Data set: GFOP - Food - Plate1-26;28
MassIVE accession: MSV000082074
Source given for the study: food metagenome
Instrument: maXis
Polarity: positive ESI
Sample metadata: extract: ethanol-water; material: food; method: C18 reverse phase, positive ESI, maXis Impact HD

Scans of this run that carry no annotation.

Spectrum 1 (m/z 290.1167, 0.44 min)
200.085   100; 141.012   53; 230.137   20; 201.090   13; 185.060   13; 212.130   11; 159.028   9; 142.015   6; 161.068   6; 185.003   6

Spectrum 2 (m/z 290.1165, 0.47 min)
200.086   100; 141.013   35; 230.139   19; 201.089   18; 185.060   11; 244.079   9; 200.032   7; 184.999   6; 157.009   6; 142.022   6

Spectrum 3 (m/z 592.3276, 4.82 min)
184.073   100; 592.322   12; 104.106   10; 576.325   8; 185.077   8; 574.317   5; 86.098   4; 533.255   3

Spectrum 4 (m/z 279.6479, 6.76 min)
184.073   100; 125.000   63; 198.968   54; 240.100   50; 147.043   32; 104.108   28; 172.953   25; 180.960   22; 181.027   20; 136.931   18

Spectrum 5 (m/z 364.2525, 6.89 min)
364.252   100; 346.244   55; 126.021   38; 164.037   32; 138.022   23; 282.282   15; 152.037   12; 347.246   9; 268.262   8; 178.054   7

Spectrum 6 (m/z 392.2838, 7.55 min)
392.283   100; 184.074   53; 374.277   41; 290.211   27; 360.299   21; 138.021   19; 310.311   19; 164.038   17; 126.021   17; 108.012   14

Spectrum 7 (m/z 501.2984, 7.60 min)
461.265   100; 341.306   50; 195.002   15; 477.233   15; 184.074   14; 495.237   14; 462.270   14; 443.252   12; 381.298   9; 228.980   7

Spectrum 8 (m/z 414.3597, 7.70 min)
414.358   100; 85.029   66; 184.074   32; 355.289   28; 144.102   20; 137.047   9; 356.286   5

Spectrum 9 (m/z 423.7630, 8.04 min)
85.029   100; 369.301   44; 144.103   25; 351.184   22; 369.196   20; 421.378   17; 269.106   13; 287.116   11; 184.073   11; 387.206   10

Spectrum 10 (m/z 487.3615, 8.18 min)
487.362   100; 184.073   16; 133.103   2; 337.197   2; 485.374   2

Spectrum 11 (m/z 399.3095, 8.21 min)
399.310   100; 184.074   11; 311.294   10; 231.077   8; 175.015   6; 125.000   4

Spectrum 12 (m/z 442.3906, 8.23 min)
442.390   100; 85.030   40; 184.073   38; 383.319   25; 144.104   11; 175.017   6; 185.079   4; 384.321   4; 114.067   4; 86.032   4

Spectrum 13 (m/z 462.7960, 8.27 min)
184.074   100; 137.046   23; 211.084   13; 185.079   9; 124.999   8; 351.186   5; 247.086   4; 415.770   4; 429.248   3; 137.097   3

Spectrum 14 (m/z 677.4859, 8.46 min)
677.483   100; 184.074   81; 353.267   32; 350.258   27; 350.760   17; 351.231   7; 331.217   7; 231.143   6; 185.075   5; 675.430   5

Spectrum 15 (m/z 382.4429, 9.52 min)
382.442   100; 270.316   4

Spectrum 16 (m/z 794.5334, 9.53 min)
735.458   100; 611.466   75; 794.532   52; 736.462   45; 184.073   33; 612.469   30; 737.471   24; 613.480   20; 146.982   15; 738.476   7

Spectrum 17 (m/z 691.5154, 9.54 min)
691.514   100; 184.074   11; 353.232   8; 689.497   8; 409.255   8; 688.487   3; 117.091   2; 339.287   2; 410.257   1; 505.338   1

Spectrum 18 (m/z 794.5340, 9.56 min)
184.074   100; 735.457   66; 611.467   60; 736.462   30; 613.482   29; 794.533   29; 737.473   27; 612.469   25; 146.982   18; 614.481   9

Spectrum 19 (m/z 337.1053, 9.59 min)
298.311   100; 256.264   14; 299.312   10; 298.266   4; 337.105   3

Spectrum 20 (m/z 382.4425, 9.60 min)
382.444   100; 130.158   4

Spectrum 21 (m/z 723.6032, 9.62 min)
723.603   100; 184.074   10; 361.275   6; 721.465   1; 721.546   1; 364.262   1; 185.075   1; 362.280   1; 542.493   1; 720.497   1

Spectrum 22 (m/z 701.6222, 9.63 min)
184.074   100; 384.327   22; 698.474   20; 699.479   17; 699.977   13; 335.260   13; 401.355   11; 698.970   9; 268.265   8; 665.599   6

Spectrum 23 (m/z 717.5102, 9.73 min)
184.074   100; 335.259   55; 279.269   10; 336.262   10; 575.509   9; 389.256   9; 557.493   9; 175.133   8; 715.513   8; 364.260   8

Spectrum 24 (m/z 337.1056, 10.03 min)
184.074   100; 88.077   73; 236.239   44; 125.001   35; 86.098   30; 264.270   25

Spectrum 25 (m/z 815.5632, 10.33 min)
815.561   100; 184.073   39; 185.078   2; 813.580   2; 679.456   2; 447.290   2; 337.105   2; 563.371   2; 621.423   2; 673.518   1

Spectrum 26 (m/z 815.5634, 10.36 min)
815.561   100; 184.073   34; 185.079   2; 673.520   2; 505.337   2; 679.461   2; 813.572   2; 795.551   1; 389.251   1; 175.135   1

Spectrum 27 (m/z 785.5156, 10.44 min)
184.074   100; 785.513   39; 185.077   7; 782.570   6; 625.517   5; 341.305   5; 783.576   4; 766.570   3

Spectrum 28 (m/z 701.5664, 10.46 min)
264.269   100; 184.073   63; 265.271   20; 520.510   19; 282.279   15; 252.269   11; 682.563   10; 502.500   7; 521.514   6; 683.570   5

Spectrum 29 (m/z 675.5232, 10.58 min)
184.074   100; 675.522   46; 673.502   39; 282.280   15; 341.307   12; 383.327   10; 185.079   8; 391.244   7; 672.462   7; 672.506   6

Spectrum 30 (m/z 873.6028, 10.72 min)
873.602   100; 575.501   4; 175.135   3; 389.250   2; 599.504   2; 215.147   2; 576.505   2; 795.544   2; 447.293   2; 563.376   2
